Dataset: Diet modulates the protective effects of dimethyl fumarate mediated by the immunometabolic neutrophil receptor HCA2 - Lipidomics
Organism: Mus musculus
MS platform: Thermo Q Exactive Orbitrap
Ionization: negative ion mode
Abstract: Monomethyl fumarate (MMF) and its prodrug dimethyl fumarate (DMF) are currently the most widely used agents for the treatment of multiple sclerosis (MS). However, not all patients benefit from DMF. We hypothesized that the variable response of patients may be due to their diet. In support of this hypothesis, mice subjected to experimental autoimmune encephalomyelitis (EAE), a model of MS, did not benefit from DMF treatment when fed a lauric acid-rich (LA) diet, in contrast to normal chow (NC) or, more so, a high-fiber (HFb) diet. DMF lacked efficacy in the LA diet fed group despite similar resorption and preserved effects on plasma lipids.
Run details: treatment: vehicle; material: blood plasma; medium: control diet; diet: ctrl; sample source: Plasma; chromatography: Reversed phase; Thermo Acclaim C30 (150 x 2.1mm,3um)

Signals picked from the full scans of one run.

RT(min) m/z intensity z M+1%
0.20 483.7978 6.3e4 - -
0.20 469.7819 5.1e4 - -
0.61 483.7979 5.0e4 - -
0.61 469.7821 4.3e4 - -
1.18 361.1623 7.1e4 - -
1.20 1265.6891 6.4e5 - -
1.20 1663.9313 5.2e5 - -
1.22 500.8508 5.4e5 - -
1.22 510.8794 4.8e5 - -
1.22 568.8380 4.7e5 - -
1.22 1563.8442 3.9e5 - -
1.22 1475.7931 3.4e5 - -
1.22 578.8667 3.3e5 - -
1.22 1519.8212 3.2e5 1 77
1.22 1607.8695 2.7e5 - -
1.22 1651.8982 2.6e5 - -
1.22 520.9079 2.4e5 - -
1.22 1695.9226 2.1e5 1 63
1.22 1477.7922 2.1e5 - -
1.22 1621.7970 1.9e5 - -
1.22 1653.9003 1.9e5 - -
1.22 588.8959 1.5e5 - -
1.22 1533.7498 1.4e5 - -
1.22 1489.7212 1.4e5 - -
1.25 550.7777 5.5e5 - -
1.25 482.7905 5.1e5 - -
1.25 498.7649 4.8e5 - -
1.25 516.8249 4.5e5 - -
1.25 492.8194 4.5e5 - -
1.25 558.8092 4.3e5 - -
1.25 490.8220 4.2e5 - -
1.25 1431.7678 4.1e5 1 63
1.25 472.7619 4.1e5 - -
1.25 530.7206 3.8e5 - -
1.25 506.7962 3.8e5 - -
1.25 488.7360 3.7e5 - -
1.25 548.6916 3.7e5 - -
1.25 546.6946 3.6e5 - -
1.25 1387.7415 3.5e5 1 62
1.25 532.7177 3.3e5 - -
1.25 480.7045 3.0e5 - -
1.25 490.7329 2.9e5 - -
1.25 1343.7144 2.8e5 1 60
1.25 510.6628 2.8e5 - -
1.25 596.6210 2.7e5 - -
1.25 1299.6881 2.7e5 1 61
1.25 558.7201 2.6e5 - -
1.25 359.1185 2.4e5 - -
1.25 470.7650 2.3e5 - -
1.25 520.6919 2.2e5 - -
1.25 570.6181 2.2e5 - -
1.25 636.8258 2.2e5 - -
1.25 476.7102 1.9e5 - -
1.25 377.0689 1.5e5 - -
1.25 524.7670 1.4e5 - -
1.25 674.7240 1.2e5 - -
1.25 275.0226 8.5e4 - -
1.28 395.0952 7.7e5 - -
1.28 444.6730 7.3e5 - -
1.28 578.5613 7.0e5 - -
1.28 502.6320 6.4e5 - -
1.28 808.3992 6.4e5 - -
1.28 562.5876 5.7e5 - -
1.28 333.0066 5.7e5 - -
1.28 442.6757 5.3e5 - -
1.28 794.4222 4.8e5 - -
1.28 504.6291 4.8e5 - -
1.28 268.7998 4.7e5 - -
1.28 594.5355 4.7e5 - -
1.28 558.5930 4.4e5 - -
1.28 446.6703 4.1e5 - -
1.28 470.6755 3.9e5 - -
1.28 478.7072 3.9e5 - -
1.28 270.7967 3.7e5 - -
1.28 526.6377 3.5e5 - -
1.28 349.0014 3.4e5 - -
1.28 454.7014 3.2e5 - -
1.28 526.8173 3.2e5 - -
1.28 584.5956 3.2e5 - -
1.28 586.5930 3.1e5 - -
1.28 452.7045 3.1e5 - -
1.28 528.6341 3.1e5 - -
1.28 538.6632 3.0e5 - -
1.28 468.6785 2.9e5 - -
1.28 594.6244 2.9e5 - -
1.28 462.7334 2.8e5 - -
1.28 536.6658 2.7e5 - -
1.28 464.7300 2.6e5 - -
1.28 828.4566 2.4e5 - -
1.28 588.5900 2.4e5 - -
1.28 818.4271 2.2e5 - -
1.28 512.6596 2.1e5 - -
1.28 568.6215 2.0e5 - -
1.28 411.0596 2.0e5 - -
1.28 514.6570 1.9e5 - -
1.28 544.6975 1.8e5 - -
1.28 460.7367 1.8e5 - -
1.28 504.7105 1.8e5 - -
1.28 552.8200 1.8e5 - -
1.28 572.6151 1.7e5 - -
1.28 530.6314 1.7e5 - -
1.28 448.6668 1.6e5 - -
1.28 594.8049 1.6e5 - -
1.28 534.8491 1.5e5 - -
1.28 476.8903 1.3e5 - -
1.28 668.7372 1.2e5 - -
1.28 363.0170 1.2e5 - -
1.28 486.9189 1.1e5 - -
1.28 494.6811 1.1e5 - -
1.31 518.6055 7.5e5 - -
1.31 560.5903 7.2e5 - -
1.31 592.5382 6.7e5 - -
1.31 458.6501 6.7e5 - -
1.31 520.6030 6.6e5 - -
1.31 574.5670 6.5e5 - -
1.31 460.6469 5.7e5 - -
1.31 516.6084 5.5e5 - -
1.31 462.6441 4.7e5 - -
1.31 500.6346 4.5e5 - -
1.31 580.5591 4.5e5 - -
1.31 590.5414 3.6e5 - -
1.31 343.0098 3.5e5 - -
1.31 266.8026 2.6e5 - -
1.31 522.5996 2.6e5 - -
1.31 516.7881 2.4e5 - -
1.31 1255.6623 2.1e5 1 65
1.31 1211.6387 1.3e5 - -
1.31 1446.7009 1.2e5 - -
1.35 484.9819 2.0e5 - -
1.35 1389.7424 1.7e5 - -
1.40 428.1111 7.0e5 - -
1.40 414.0957 3.8e5 - -
1.40 512.2678 3.5e5 - -
1.40 277.0732 2.9e5 - -
1.40 430.1078 1.7e5 - -
1.40 281.1390 1.6e5 - -
1.44 291.0660 4.5e5 - -
1.44 351.0117 3.2e5 - -
1.44 313.0650 2.8e5 - -
1.44 496.2736 2.3e5 1 30
1.44 269.0452 2.1e5 - -
1.44 300.0047 1.7e5 - -
1.44 273.1704 1.7e5 - -
1.44 341.9992 1.6e5 - -
1.44 335.0471 1.2e5 - -
1.44 1531.8573 1.1e5 - -
1.44 343.2123 9.8e4 - -
1.44 366.9855 9.7e4 - -
1.49 283.1548 3.7e5 1 18
1.49 347.0027 2.2e5 - -
1.49 779.3653 1.6e5 - -
1.49 393.2649 1.1e5 - -
1.49 327.2175 5.6e4 - -
1.54 291.0831 7.8e5 - -
1.54 439.2465 3.9e5 - -
1.54 449.2755 3.8e5 1 19
1.54 359.1890 1.8e5 - -
1.54 363.2174 1.6e5 - -
1.54 483.1511 1.6e5 - -
1.54 441.2435 1.3e5 - -
1.54 345.2067 9.8e4 - -
1.54 493.3016 8.6e4 - -
1.54 507.3319 7.8e4 - -
1.54 325.2019 6.4e4 - -
1.56 315.1269 6.9e5 1 20
1.56 556.3252 2.3e5 1 42
1.56 331.1912 2.1e5 - -
1.56 485.2904 1.8e5 1 18
1.56 403.2697 1.1e5 - -
1.56 533.3119 1.1e5 - -
1.56 705.3280 6.7e4 - -
1.56 427.1693 6.3e4 - -
1.56 344.1534 6.0e4 - -
1.56 331.1218 6.0e4 - -
1.56 334.1254 5.0e4 - -
1.59 498.2892 7.7e5 1 32
1.59 453.2856 3.2e5 - -
1.59 471.3114 2.0e5 1 26
1.59 487.3066 1.3e5 1 38
1.59 496.3043 1.3e5 - -
1.59 475.2675 1.2e5 - -
1.59 357.0290 1.0e5 - -
1.59 523.2826 7.7e4 - -
1.59 295.1085 7.0e4 - -
1.59 257.1760 6.6e4 - -
1.59 550.3148 6.5e4 - -
1.59 711.1462 6.2e4 - -
1.59 401.2542 6.2e4 - -
1.59 577.3378 5.9e4 - -
1.59 269.1215 5.5e4 - -
1.59 489.3219 5.3e4 - -
1.59 455.2795 4.4e4 - -
1.59 531.2966 4.0e4 - -
1.61 267.1599 7.5e5 1 18
1.61 405.2643 5.1e5 1 26
1.61 419.0783 2.1e5 - -
1.61 519.1487 1.1e5 - -
1.61 270.1709 7.6e4 - -
1.61 255.1603 5.9e4 - -
1.61 580.3255 5.4e4 - -
1.61 345.9995 4.7e4 - -
1.61 423.2753 4.0e4 - -
1.65 473.3272 2.4e5 1 24
1.65 309.0406 2.2e5 - -
1.65 365.0232 1.4e5 - -
1.65 451.2700 1.2e5 1 44
1.65 360.0253 1.0e5 - -
1.65 511.1822 9.7e4 - -
1.65 346.0556 5.3e4 - -
1.65 520.3043 4.9e4 - -
1.65 307.2024 4.2e4 - -
1.65 740.9898 3.7e4 - -
1.70 395.2435 5.6e5 1 29
1.70 681.3863 1.7e5 1 43
1.70 431.2203 1.4e5 - -
1.70 393.2280 9.1e4 - -
1.70 438.2130 8.7e4 - -
1.70 613.3355 8.6e4 - -
1.70 309.1705 8.0e4 - -
1.70 373.0029 6.0e4 - -
1.70 351.2175 5.2e4 - -
1.70 433.2174 5.2e4 - -
1.70 696.0171 4.0e4 - -
1.72 499.3069 3.3e5 1 35
1.72 263.1651 1.7e5 - -
1.72 311.2226 1.6e5 1 25
1.72 761.3546 1.4e5 1 42
1.72 491.3377 1.1e5 - -
1.72 517.3171 8.0e4 1 36
1.72 488.3463 4.3e4 - -
1.72 283.1373 3.8e4 - -
1.76 420.2181 2.8e5 1 31
1.76 267.1138 2.7e5 1 17
1.76 391.2854 2.5e5 1 26
1.76 349.2381 1.4e5 - -
1.76 539.3046 4.4e4 - -
1.76 457.2131 4.3e4 - -
1.79 348.2333 8.5e4 - -
1.79 483.3117 6.1e4 1 35
1.79 281.1757 5.8e4 - -
1.79 407.1533 4.0e4 - -
1.81 485.3274 2.4e5 1 30
1.81 693.1360 4.9e4 1 34
1.81 604.3261 3.9e4 - -
1.86 445.2958 4.4e4 - -
1.86 584.3575 4.1e4 - -
1.88 313.2384 2.8e5 1 26
1.88 343.0625 7.0e4 - -
1.88 403.0658 5.8e4 - -
1.88 685.2884 4.2e4 - -
1.91 283.1914 7.4e4 1 24
1.91 687.3181 4.8e4 1 47
1.91 449.3274 4.5e4 - -
1.94 277.1807 1.3e5 1 22
1.94 295.1912 4.8e4 - -
1.94 413.1906 4.3e4 - -
1.96 315.0413 2.6e5 - -
1.96 333.1353 4.3e4 - -
1.96 335.1864 4.1e4 - -
1.96 309.1530 3.9e4 1 29
1.96 655.4435 3.8e4 - -
1.96 783.1421 3.8e4 - -
1.98 457.3325 4.9e5 1 33
1.98 377.1615 8.2e4 1 24
1.98 785.1391 4.5e4 1 38
1.98 279.2329 4.2e4 - -
2.03 377.2696 9.6e4 1 33
2.03 293.2123 4.1e4 - -
2.03 365.1402 4.1e4 - -
2.05 309.2069 4.9e4 - -
2.10 485.0686 1.5e5 1 24
2.10 536.2995 8.7e4 1 37
2.10 525.3201 7.4e4 1 37
2.12 485.3276 2.7e5 1 35
2.12 389.2698 7.6e4 1 33
2.12 285.2069 4.7e4 - -
2.14 610.3149 1.8e5 1 47
2.14 550.2935 1.1e5 1 55
2.14 469.2959 8.8e4 1 33
2.17 487.3431 1.0e5 - -
2.17 654.3027 7.3e4 - -
2.17 323.1684 6.9e4 - -
2.17 630.3411 5.2e4 - -
2.17 421.1874 4.3e4 - -
2.21 483.3112 6.2e5 1 32
2.21 315.2535 1.6e5 - -
2.21 327.1797 9.5e4 - -
2.21 393.1715 8.7e4 - -
2.21 301.2168 7.1e4 - -
2.21 595.3250 5.3e4 - -
2.21 663.3754 5.0e4 - -
2.24 643.2888 1.2e5 - -
2.24 630.3026 1.0e5 - -
2.24 327.1898 5.9e4 - -
2.24 481.2962 4.1e4 - -
2.26 379.1557 1.8e5 - -
2.26 277.2169 1.0e5 - -
2.26 498.2620 8.8e4 - -
2.31 311.2222 4.9e5 1 25
2.31 474.2622 3.0e5 - -
2.31 423.1820 7.1e4 - -
2.31 614.3738 6.2e4 - -
2.33 452.2778 4.6e5 - -
2.33 295.2272 2.5e5 - -
2.33 459.2725 1.2e5 - -
2.33 532.2677 1.2e5 - -
2.38 453.3003 2.3e5 - -
2.42 429.2999 5.7e5 - -
2.49 441.2516 5.9e5 - -
2.54 1200.6511 6.8e5 - -
2.72 1514.9402 7.8e5 - -
2.72 466.2922 7.5e5 - -
2.72 1063.5964 4.2e5 - -
2.75 1053.6133 5.5e5 - -
2.77 700.3043 5.1e5 - -
2.80 1177.6647 2.5e5 - -
2.83 492.3088 5.3e5 - -
2.83 1245.6489 2.0e5 - -
2.87 1127.6472 4.0e5 - -
2.87 457.3315 2.2e5 - -
2.91 1153.6629 7.6e5 1 37
2.91 676.3040 6.6e5 - -
2.91 1135.6928 4.4e5 - -
2.91 658.3331 3.7e5 - -
2.91 634.3714 3.5e5 - -
2.91 1221.6503 3.4e5 - -
2.91 1716.9837 3.1e5 - -
2.91 1173.6414 2.3e5 - -
2.96 337.2048 5.1e5 - -
2.96 834.5308 4.2e5 - -
2.96 1239.6210 2.8e5 - -
3.00 502.2927 5.8e5 - -
3.15 1666.9645 7.3e5 - -
3.26 512.3614 7.3e5 - -
3.26 1652.0145 6.8e5 - -
3.26 425.2569 4.0e5 - -
3.30 1197.6513 5.0e5 - -
3.30 556.3167 4.7e5 - -
3.30 1162.7222 4.3e5 - -
3.34 1223.6675 6.7e5 1 68
3.34 702.3198 5.7e5 - -
3.34 484.3306 3.4e5 - -
3.34 698.3907 2.2e5 - -
3.39 546.2807 2.9e5 - -
3.39 770.3088 2.5e5 - -
3.39 1970.1933 2.0e5 1 93
3.39 2059.2528 1.8e5 - -
3.39 2014.2233 1.8e5 1 101
3.39 1076.6919 1.8e5 - -
3.44 597.3787 2.2e5 - -
3.48 653.4053 5.7e5 1 36
3.48 524.3350 4.9e5 - -
3.48 464.3138 3.8e5 - -
3.48 1882.1426 2.6e5 1 98
3.48 1838.1192 2.4e5 1 100
3.48 660.3493 2.1e5 - -
3.48 745.4528 1.8e5 - -
3.48 1926.1701 1.8e5 1 123
3.48 307.2636 1.5e5 - -
3.48 496.3038 9.4e4 - -
3.48 728.3363 9.2e4 - -
3.48 627.4833 7.5e4 - -
3.53 701.4265 2.0e5 1 51
3.53 1794.0942 1.9e5 1 115
3.53 691.3979 1.5e5 - -
3.53 344.9975 7.3e4 - -
3.58 1750.0702 2.3e5 - -
3.58 1706.0436 2.2e5 1 79
3.58 594.3387 1.1e5 - -
3.58 463.2905 9.5e4 - -
3.58 562.3141 8.5e4 - -
3.58 662.3255 6.6e4 - -
3.62 436.2827 7.8e5 1 23
3.62 622.3335 4.4e5 1 27
3.62 690.3209 2.8e5 1 24
3.62 269.2482 2.4e5 1 15
3.62 1662.0170 1.7e5 1 96
3.62 1617.9899 1.4e5 1 102
3.62 758.3086 1.4e5 1 29
3.62 598.3722 1.2e5 - -
3.62 826.2957 8.3e4 - -
3.62 1199.6682 7.2e4 - -
3.62 632.1724 6.4e4 - -
3.62 734.3466 5.3e4 - -
3.62 544.3172 5.3e4 - -
3.62 666.3598 5.1e4 - -
3.67 1229.3303 5.5e5 1 92
3.67 674.2190 1.9e5 1 56
3.67 568.1769 9.8e4 1 48
3.67 1573.9636 9.7e4 1 103
3.67 1289.3889 9.4e4 - -
3.67 413.3057 8.7e4 - -
3.67 636.1439 8.3e4 - -
3.67 1529.9378 7.9e4 1 96
3.67 676.1619 6.0e4 1 67
3.67 526.1811 5.3e4 - -
3.67 744.1204 4.9e4 - -
3.67 981.1481 4.3e4 - -
3.72 580.3615 6.6e5 1 29
3.72 682.1493 4.3e5 1 48
